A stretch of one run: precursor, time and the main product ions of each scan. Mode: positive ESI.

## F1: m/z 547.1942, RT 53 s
[pk 107.9798 6, pk 149.0647 5, pk 179.1077 7, pk 191.0593 6, pk 198.0881 6, pk 233.0793 18, pk 234.1132 6, pk 261.1067 6, pk 265.0887 6, pk 274.0934 6, pk 337.1026 100, pk 338.1042 29, pk 339.1068 11, pk 477.2706 6]

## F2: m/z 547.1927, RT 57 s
[pk 167.0742 5, pk 180.2242 6, pk 227.0743 6, pk 233.0773 19, pk 238.9989 5, pk 241.0623 6, pk 242.1932 6, pk 291.9864 6, pk 295.0514 5, pk 335.2821 6, pk 337.1042 100, pk 337.1559 11, pk 338.1076 16, pk 366.1199 6]

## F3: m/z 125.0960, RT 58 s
[pk 78.9034 5, pk 84.9607 30, pk 97.0626 44, pk 107.0606 44, pk 107.0894 55, pk 109.0276 47, pk 125.0995 100]

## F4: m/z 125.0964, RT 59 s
[pk 77.9142 30, pk 88.9327 33, pk 107.0482 28, pk 108.0501 34, pk 108.9467 15, pk 113.9620 26, pk 125.0982 100]

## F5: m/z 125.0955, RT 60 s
[pk 84.9598 36, pk 91.0106 66, pk 98.0581 27, pk 106.9167 49, pk 107.0482 62, pk 107.0668 44, pk 107.0842 46, pk 108.0439 48, pk 112.0286 68, pk 125.0922 100]

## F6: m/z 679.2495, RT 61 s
[pk 253.7715 18, pk 278.9792 16, pk 337.1044 50, pk 338.1004 16, pk 365.0444 14, pk 365.1383 100, pk 365.1888 25, pk 366.1418 30, pk 367.1387 16, pk 367.2125 14, pk 368.1463 14, pk 490.9428 17, pk 507.0029 15, pk 526.5049 24]

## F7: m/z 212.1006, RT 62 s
[pk 79.0554 4, pk 105.0333 34, pk 123.0380 4, pk 134.0725 5, pk 138.0910 6, pk 149.0597 100, pk 150.0643 21, pk 151.0448 5, pk 151.0650 4, pk 153.0938 7, pk 158.9984 5, pk 178.0612 4, pk 195.1306 4, pk 197.0796 4]

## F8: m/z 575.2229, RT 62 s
[pk 207.0220 14, pk 233.0929 27, pk 261.1098 22, pk 262.1188 30, pk 316.0001 14, pk 321.0235 17, pk 325.1431 17, pk 337.1061 47, pk 338.1116 15, pk 355.1093 15, pk 365.1386 100, pk 366.1373 15, pk 375.0437 17, pk 500.2535 17]

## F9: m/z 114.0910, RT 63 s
[pk 113.0289 29, pk 113.0619 14, pk 114.0554 26, pk 114.0724 25, pk 114.0919 100]

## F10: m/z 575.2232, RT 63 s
[pk 207.1364 15, pk 248.8399 20, pk 261.1069 24, pk 328.0313 14, pk 337.1037 56, pk 338.0990 41, pk 346.1242 13, pk 365.1357 100, pk 366.1369 15, pk 366.2076 13, pk 369.1387 17, pk 437.0983 14, pk 502.2250 16, pk 514.1266 14]

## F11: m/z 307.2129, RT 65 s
[pk 121.0187 97, pk 139.0457 87, pk 141.0901 82, pk 152.9970 100, pk 171.0181 91, pk 172.0126 76, pk 173.1512 85, pk 180.1335 87, pk 216.0242 93, pk 223.1166 85, pk 226.1078 92, pk 239.1434 88, pk 240.1127 89, pk 291.1548 80]

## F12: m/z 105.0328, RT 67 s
[pk 79.0183 43, pk 98.1310 4, pk 105.0309 100]

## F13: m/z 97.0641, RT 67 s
[pk 97.0419 57, pk 97.0638 100, pk 97.1058 12]

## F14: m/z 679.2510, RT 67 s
[pk 186.0780 18, pk 205.0960 19, pk 237.0210 18, pk 282.0556 18, pk 337.1058 80, pk 338.1089 25, pk 364.8623 17, pk 365.1332 100, pk 366.1380 36, pk 367.1364 17, pk 376.1340 18, pk 455.3169 21, pk 483.0907 17, pk 531.1128 20]

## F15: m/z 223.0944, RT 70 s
[pk 91.0542 43, pk 97.0606 41, pk 99.0467 77, pk 113.0640 52, pk 121.1052 47, pk 159.0184 46, pk 169.1102 52, pk 177.0255 47, pk 179.1211 61, pk 183.0979 54, pk 187.0961 44, pk 200.9719 41, pk 207.1049 43, pk 223.0913 100]

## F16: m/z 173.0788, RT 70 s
[pk 102.0606 60, pk 109.0608 54, pk 110.0074 68, pk 114.0851 49, pk 124.9971 48, pk 129.8685 42, pk 150.9711 48, pk 154.1186 54, pk 155.0663 49, pk 155.1143 47, pk 155.1370 66, pk 156.1066 48, pk 157.0900 100, pk 173.0788 72]

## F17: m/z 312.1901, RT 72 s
[pk 104.0645 24, pk 105.0333 27, pk 109.1066 32, pk 149.0599 100, pk 183.1030 27, pk 183.1932 26, pk 188.2317 26, pk 205.0732 23, pk 226.9935 23, pk 251.1827 29, pk 266.1831 81, pk 287.0922 28, pk 295.1711 26, pk 312.1932 45]

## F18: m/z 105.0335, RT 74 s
[pk 88.0221 30, pk 105.0333 100]

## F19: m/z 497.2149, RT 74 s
[pk 123.0754 14, pk 133.0548 15, pk 167.0716 15, pk 209.0777 14, pk 217.0509 14, pk 233.0774 15, pk 236.0793 18, pk 261.1148 24, pk 285.0714 17, pk 297.1380 15, pk 337.1056 100, pk 338.1106 19, pk 399.1955 17, pk 495.0739 19]

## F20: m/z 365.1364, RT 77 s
[pk 101.0610 21, pk 149.0285 21, pk 167.0718 26, pk 169.0638 21, pk 188.0669 41, pk 188.0989 20, pk 189.9155 19, pk 205.1024 19, pk 207.0965 19, pk 212.0315 26, pk 233.0744 28, pk 273.7385 20, pk 363.2505 19, pk 365.1328 100]

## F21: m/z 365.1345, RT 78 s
[pk 143.1114 9, pk 160.0730 13, pk 179.0653 9, pk 180.0972 12, pk 182.1562 9, pk 188.0704 27, pk 205.0986 10, pk 207.0563 26, pk 228.0760 10, pk 229.0888 11, pk 267.1644 12, pk 327.0107 10, pk 363.2503 10, pk 365.1366 100]

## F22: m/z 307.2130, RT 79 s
[pk 143.1066 25, pk 155.0255 29, pk 156.0817 26, pk 165.0020 36, pk 180.1414 27, pk 206.0705 36, pk 213.1297 25, pk 239.1126 27, pk 251.1656 37, pk 273.1300 27, pk 279.0986 29, pk 287.0718 28, pk 305.1444 26, pk 307.2099 100]

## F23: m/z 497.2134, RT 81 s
[pk 105.0319 15, pk 167.0767 16, pk 183.1016 15, pk 186.0859 14, pk 229.1247 19, pk 247.0963 14, pk 261.1101 37, pk 337.0460 17, pk 337.1045 100, pk 338.1075 27, pk 365.1363 14, pk 365.2076 16, pk 397.0971 14, pk 455.1552 15]

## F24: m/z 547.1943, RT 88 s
[pk 149.0574 5, pk 221.9869 5, pk 233.0807 30, pk 234.0839 6, pk 263.0700 6, pk 295.1983 5, pk 304.1033 6, pk 305.0052 6, pk 314.9936 5, pk 325.0032 6, pk 337.1061 100, pk 337.1561 6, pk 338.1057 40, pk 339.1125 5]

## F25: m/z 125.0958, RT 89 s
[pk 81.0670 16, pk 97.0978 16, pk 98.1112 8, pk 106.0059 21, pk 107.0854 14, pk 108.0851 18, pk 125.0927 100]

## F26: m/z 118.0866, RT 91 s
[pk 97.0234 29, pk 100.0751 23, pk 118.0845 100]

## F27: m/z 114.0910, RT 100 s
[pk 97.0588 19, pk 114.0891 100]

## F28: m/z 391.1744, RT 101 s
[pk 110.0951 18, pk 149.0236 14, pk 158.1024 16, pk 181.0811 27, pk 194.0026 15, pk 219.0706 14, pk 233.0803 100, pk 234.0771 23, pk 258.1413 15, pk 319.1530 15, pk 329.2315 14, pk 343.1464 18, pk 352.1526 15, pk 389.2736 19]

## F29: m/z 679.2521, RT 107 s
[pk 163.0772 27, pk 178.2309 26, pk 220.0984 27, pk 243.9380 25, pk 335.1037 25, pk 337.1028 100, pk 338.1045 23, pk 339.0985 22, pk 365.1367 98, pk 366.1421 66, pk 385.1348 21, pk 447.2636 23, pk 463.1588 26, pk 523.1666 27]

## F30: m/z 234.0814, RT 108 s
[pk 84.0562 14, pk 146.1113 16, pk 156.0718 14, pk 157.0891 13, pk 183.9310 19, pk 199.0882 15, pk 199.1303 16, pk 200.1048 14, pk 200.1470 19, pk 206.0706 15, pk 207.1048 13, pk 213.0514 13, pk 231.0847 14, pk 234.0815 100]

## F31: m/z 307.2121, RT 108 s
[pk 121.0186 38, pk 137.0627 43, pk 149.0963 49, pk 157.0493 35, pk 171.0108 80, pk 177.0440 37, pk 233.1138 36, pk 239.1311 40, pk 245.0445 40, pk 264.1867 37, pk 264.9983 38, pk 266.0899 42, pk 287.0819 50, pk 307.2101 100]

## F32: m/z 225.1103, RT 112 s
[pk 94.0778 24, pk 105.0340 23, pk 121.1030 56, pk 165.0531 21, pk 184.9903 22, pk 185.9206 22, pk 191.1089 20, pk 191.1446 40, pk 204.0524 23, pk 207.0705 28, pk 207.1049 19, pk 208.1416 23, pk 209.0375 19, pk 225.1103 100]

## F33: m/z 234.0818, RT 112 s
[pk 101.0590 55, pk 118.9470 52, pk 139.0410 47, pk 148.0181 56, pk 160.9897 64, pk 179.1025 63, pk 181.0853 54, pk 181.9013 54, pk 183.0936 52, pk 199.1003 56, pk 212.1269 62, pk 216.1615 54, pk 217.1006 52, pk 234.0851 100]

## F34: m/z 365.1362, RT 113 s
[pk 99.0428 12, pk 109.1002 15, pk 162.0533 12, pk 167.0701 22, pk 167.0921 12, pk 184.1090 13, pk 188.1280 14, pk 204.9876 13, pk 221.0845 16, pk 233.0712 13, pk 260.0320 12, pk 311.0967 15, pk 347.3047 13, pk 365.1319 100]

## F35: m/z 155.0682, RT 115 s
[pk 82.0688 48, pk 93.0701 54, pk 97.9911 35, pk 109.0670 22, pk 109.0982 17, pk 113.0555 32, pk 119.0815 38, pk 122.0213 40, pk 127.0904 22, pk 131.9724 41, pk 137.0674 39, pk 139.0832 34, pk 140.0338 38, pk 155.0695 100]

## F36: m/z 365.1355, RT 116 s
[pk 86.0968 23, pk 137.0580 22, pk 154.0223 35, pk 169.0791 22, pk 183.0639 34, pk 222.9029 25, pk 227.0592 23, pk 227.1281 25, pk 238.0962 25, pk 259.0999 24, pk 321.1336 23, pk 363.1764 35, pk 363.2462 22, pk 365.1350 100]

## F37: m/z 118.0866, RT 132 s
[pk 100.0777 24, pk 118.0854 100]

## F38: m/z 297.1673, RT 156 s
[pk 97.0665 11, pk 113.0639 7, pk 123.9236 6, pk 149.0614 11, pk 161.0578 7, pk 171.0414 6, pk 203.0705 7, pk 245.1200 8, pk 255.1137 8, pk 261.1550 9, pk 279.1653 10, pk 295.1218 8, pk 295.1714 8, pk 297.1673 100]

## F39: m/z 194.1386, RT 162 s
[pk 95.0886 94, pk 97.1009 64, pk 99.0830 66, pk 105.0654 91, pk 109.0628 64, pk 119.0879 54, pk 125.9500 58, pk 133.0967 100, pk 144.0593 67, pk 151.1085 64, pk 153.0567 56, pk 155.0156 60, pk 171.0674 58, pk 176.1068 55]

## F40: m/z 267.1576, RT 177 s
[pk 99.0424 2, pk 157.0668 2, pk 159.0801 2, pk 187.0750 3, pk 189.1353 2, pk 191.0721 2, pk 221.1183 2, pk 231.0995 2, pk 231.1412 2, pk 249.1135 43, pk 249.1452 4, pk 250.1148 7, pk 250.1594 2, pk 267.1577 100]

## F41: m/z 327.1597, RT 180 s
[pk 127.1090 49, pk 137.0608 51, pk 137.0929 43, pk 141.0949 35, pk 143.1043 43, pk 151.0761 43, pk 155.1039 33, pk 163.0739 57, pk 293.1733 37, pk 293.2103 49, pk 309.2082 33, pk 311.1974 34, pk 325.1937 47, pk 327.1632 100]

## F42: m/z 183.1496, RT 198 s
[pk 92.0604 24, pk 95.0830 28, pk 98.0687 31, pk 98.9854 26, pk 123.0798 34, pk 125.0660 26, pk 136.0755 30, pk 141.0854 28, pk 155.0720 32, pk 156.1368 71, pk 162.0989 23, pk 165.0943 28, pk 167.1071 25, pk 183.1473 100]

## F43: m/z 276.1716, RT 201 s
[pk 95.0572 16, pk 95.0855 17, pk 109.0629 16, pk 141.0925 16, pk 149.0623 16, pk 150.1299 18, pk 162.1033 22, pk 169.1180 16, pk 171.1065 18, pk 199.1500 16, pk 232.1790 100, pk 233.1827 16, pk 243.1563 17, pk 247.0839 16]

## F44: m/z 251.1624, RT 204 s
[pk 85.0633 9, pk 101.0609 9, pk 108.0893 10, pk 119.0836 8, pk 145.0679 10, pk 161.1057 8, pk 165.1040 8, pk 179.1449 14, pk 183.8555 8, pk 215.1309 9, pk 230.0463 9, pk 232.1897 11, pk 235.1675 10, pk 251.1638 100]

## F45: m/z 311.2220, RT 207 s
[pk 143.1055 55, pk 151.0352 57, pk 163.0797 58, pk 163.1134 56, pk 175.1157 45, pk 191.1389 40, pk 208.1362 38, pk 233.1577 43, pk 265.0952 41, pk 291.2066 40, pk 292.1836 46, pk 293.2161 100, pk 309.2025 45, pk 309.2273 54]

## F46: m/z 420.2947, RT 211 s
[pk 160.1296 23, pk 178.0902 13, pk 209.0867 12, pk 210.0859 12, pk 229.1428 26, pk 245.0849 12, pk 291.1886 16, pk 365.1964 12, pk 365.2281 14, pk 367.2486 12, pk 384.2068 13, pk 403.1368 15, pk 404.2831 13, pk 420.2940 100]

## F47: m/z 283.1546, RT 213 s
[pk 97.1037 32, pk 107.0524 44, pk 138.0745 32, pk 161.1359 49, pk 163.1081 36, pk 181.1273 44, pk 188.1213 51, pk 213.0397 38, pk 221.0666 30, pk 227.1299 36, pk 265.1340 29, pk 267.1511 31, pk 281.2128 32, pk 283.1563 100]

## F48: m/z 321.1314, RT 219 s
[pk 109.0671 15, pk 112.0960 9, pk 129.0995 8, pk 148.0400 10, pk 183.1018 15, pk 207.1527 10, pk 221.1586 9, pk 229.1391 11, pk 249.1882 14, pk 265.1474 14, pk 285.1989 9, pk 305.0958 9, pk 305.2268 10, pk 321.1304 100]

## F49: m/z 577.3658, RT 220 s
[pk 133.0883 62, pk 177.1143 62, pk 181.1060 29, pk 221.1390 37, pk 267.1556 33, pk 307.1074 40, pk 309.1796 33, pk 335.1816 37, pk 337.1979 36, pk 365.1336 78, pk 366.1443 36, pk 568.8524 100, pk 569.3516 85, pk 575.3314 30]

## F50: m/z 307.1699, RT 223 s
[pk 107.0481 60, pk 109.1023 82, pk 127.0792 49, pk 131.0482 57, pk 148.0786 58, pk 185.1219 53, pk 198.1609 55, pk 213.1646 59, pk 223.1125 53, pk 264.2254 61, pk 271.1592 55, pk 273.1833 100, pk 291.1675 63, pk 291.1943 70]

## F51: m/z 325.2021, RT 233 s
[pk 149.1339 67, pk 153.0875 98, pk 175.1304 97, pk 179.1036 94, pk 183.0937 100, pk 184.1145 63, pk 201.1608 61, pk 202.0697 57, pk 209.1094 56, pk 255.1731 64, pk 262.1778 71, pk 271.2151 63, pk 276.0982 69, pk 309.1879 90]

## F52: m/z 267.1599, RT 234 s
[pk 99.0785 92, pk 100.0127 81, pk 107.0484 93, pk 151.1081 87, pk 160.1159 88, pk 163.1130 87, pk 166.0918 85, pk 182.0973 100, pk 192.1438 81, pk 208.1334 83, pk 233.1484 91, pk 233.1942 92, pk 245.1476 89, pk 247.1248 83]

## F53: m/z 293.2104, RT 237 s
[pk 86.0636 46, pk 99.0803 56, pk 105.0339 60, pk 147.1139 45, pk 149.0934 72, pk 151.1114 72, pk 157.0491 51, pk 167.1089 46, pk 183.1365 52, pk 191.1060 71, pk 209.1224 59, pk 275.1995 100, pk 285.1215 50, pk 291.1970 44]

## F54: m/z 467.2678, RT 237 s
[pk 125.0975 14, pk 139.0482 18, pk 174.1490 14, pk 175.1131 23, pk 181.0817 14, pk 217.1180 14, pk 223.0966 17, pk 269.1693 14, pk 296.1483 15, pk 400.2682 14, pk 450.2879 22, pk 456.7552 14, pk 465.2495 35, pk 467.2678 100]

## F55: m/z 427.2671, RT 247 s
[pk 124.1275 13, pk 141.0916 14, pk 167.0657 18, pk 236.1314 13, pk 267.1223 20, pk 327.2183 13, pk 375.2210 17, pk 377.2402 16, pk 391.2397 16, pk 395.2397 24, pk 425.2124 18, pk 425.2755 18, pk 425.3087 18, pk 427.2632 100]

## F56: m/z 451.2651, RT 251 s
[pk 163.0757 11, pk 228.1297 15, pk 245.1362 16, pk 261.1215 15, pk 283.1111 12, pk 309.1677 23, pk 335.1783 15, pk 413.2182 18, pk 414.2181 30, pk 415.2234 11, pk 432.2398 17, pk 433.2668 27, pk 449.2531 42, pk 451.2666 100]

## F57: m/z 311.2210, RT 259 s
[pk 109.1010 56, pk 140.1065 100, pk 149.0612 72, pk 150.0626 69, pk 151.1112 55, pk 153.0910 79, pk 193.1226 50, pk 276.1923 54, pk 277.2101 77, pk 290.2257 54, pk 292.1894 60, pk 293.2125 67, pk 295.1833 67, pk 311.2194 71]

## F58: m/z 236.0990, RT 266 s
[pk 114.8955 29, pk 125.0994 38, pk 139.1090 23, pk 149.0600 23, pk 163.0799 24, pk 165.1349 23, pk 174.1361 26, pk 180.0669 25, pk 189.1054 24, pk 201.1467 25, pk 205.0760 30, pk 219.9304 24, pk 227.0625 24, pk 236.0987 100]

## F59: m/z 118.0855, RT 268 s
[pk 90.9991 15, pk 93.6675 10, pk 95.3390 16, pk 96.9040 10, pk 108.2051 16, pk 115.5227 14, pk 118.0860 100]

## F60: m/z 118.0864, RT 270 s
[pk 90.0025 7, pk 118.0867 100]

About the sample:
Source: Homo sapiens
Acquired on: maXis
Preparation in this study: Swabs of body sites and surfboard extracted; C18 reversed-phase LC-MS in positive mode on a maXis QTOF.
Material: skin swab: Ear
Method: C18 reversed phase, positive mode, maXis
Project: Surferbiome Ireland
